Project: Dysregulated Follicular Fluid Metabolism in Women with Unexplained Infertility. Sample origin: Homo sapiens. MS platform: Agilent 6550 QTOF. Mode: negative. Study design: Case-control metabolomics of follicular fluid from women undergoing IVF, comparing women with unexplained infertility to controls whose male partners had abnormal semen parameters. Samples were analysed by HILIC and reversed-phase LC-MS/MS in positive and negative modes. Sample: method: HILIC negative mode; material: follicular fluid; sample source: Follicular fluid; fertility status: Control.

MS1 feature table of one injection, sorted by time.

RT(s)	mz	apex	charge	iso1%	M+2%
852	263.022	1.1e3	-	-	-
852	300.040	8.4e2	-	-	-
852	433.060	6.6e2	-	-	-
852	260.996	6.5e2	-	-	-
852	367.157	5.8e2	-	-	-
852	301.004	5.5e2	-	-	-
852	139.002	4.8e2	-	-	-
852	349.007	4.1e2	-	-	-
852	135.971	3.8e2	-	-	-
855	387.182	9.4e2	-	-	-
855	159.011	9.4e2	-	-	-
855	483.367	8.7e2	-	-	-
855	212.929	8.6e2	-	-	-
855	190.016	7.8e2	-	-	-
855	109.028	6.9e2	-	-	-
855	389.076	6.2e2	-	-	-
855	315.013	5.8e2	-	-	-
855	265.054	5.7e2	-	-	-
855	188.997	5.4e2	-	-	-
855	264.988	5.2e2	-	-	-
855	108.022	4.8e2	-	-	-
855	240.096	4.6e2	-	-	-
855	124.006	4.1e2	-	-	-
858	233.066	1.1e3	-	-	-
858	271.227	9.5e2	-	-	-
858	481.354	8.9e2	-	-	-
858	208.062	8.9e2	-	-	-
858	325.186	8.8e2	-	-	-
858	489.357	7.4e2	-	-	-
858	416.120	7.3e2	-	-	-
858	313.237	7.3e2	-	-	-
858	351.254	7.3e2	-	-	-
858	138.986	7.2e2	-	-	-
858	324.071	6.7e2	-	-	-
858	347.260	6.7e2	-	-	-
858	137.024	6.2e2	-	-	-
858	250.035	6.0e2	-	-	-
858	300.009	5.2e2	-	-	-
858	225.002	4.4e2	-	-	-
858	148.013	4.3e2	-	-	-
861	167.018	1.1e3	-	-	-
861	439.341	9.2e2	-	-	-
861	306.073	9.0e2	-	-	-
861	165.020	8.8e2	-	-	-
861	158.925	8.6e2	-	-	-
861	308.097	8.6e2	-	-	-
861	287.072	7.6e2	-	-	-
861	299.019	6.9e2	-	-	-
861	112.013	6.9e2	-	-	-
861	148.036	6.9e2	-	-	-
861	195.032	6.7e2	-	-	-
861	210.977	6.4e2	-	-	-
861	245.092	6.3e2	-	-	-
861	461.326	6.1e2	-	-	-
861	276.049	6.1e2	-	-	-
861	154.061	6.0e2	-	-	-
861	309.207	6.0e2	-	-	-
861	261.001	6.0e2	-	-	-
861	123.009	5.9e2	-	-	-
861	270.899	5.6e2	-	-	-
861	627.374	5.5e2	-	-	-
861	419.078	5.3e2	-	-	-
861	435.311	5.2e2	-	-	-
861	337.237	4.8e2	-	-	-
861	226.995	4.8e2	-	-	-
861	507.365	4.6e2	-	-	-
861	595.291	4.1e2	-	-	-
861	336.996	3.2e2	-	-	-
865	188.963	1.1e3	-	-	-
865	128.035	1.0e3	-	-	-
865	118.050	1.0e3	-	-	-
865	163.840	9.7e2	-	-	-
865	395.276	8.2e2	-	-	-
865	223.133	7.3e2	-	-	-
865	175.828	7.2e2	-	-	-
865	613.360	6.9e2	-	-	-
865	332.999	6.8e2	-	-	-
865	168.944	6.7e2	-	-	-
865	237.984	6.5e2	-	-	-
865	100.005	5.4e2	-	-	-
865	166.018	5.1e2	-	-	-
865	336.894	4.8e2	-	-	-
865	308.995	4.6e2	-	-	-
865	362.002	3.8e2	-	-	-
865	361.010	3.7e2	-	-	-
865	132.046	3.6e2	-	-	-
868	161.841	1.1e3	-	-	-
868	238.973	1.1e3	-	-	-
868	276.891	5.5e2	-	-	-
868	356.993	4.7e2	-	-	-
868	159.845	4.7e2	-	-	-
868	144.041	4.1e2	-	-	-
871	200.946	7.0e2	-	-	-
871	163.836	7.0e2	-	-	-
871	132.028	5.0e2	-	-	-
877	235.913	1.1e3	-	-	-
878	150.029	5.7e2	-	-	-
878	281.247	3.7e2	-	-	-
878	352.068	3.4e2	-	-	-
879	235.987	5.7e2	-	-	-
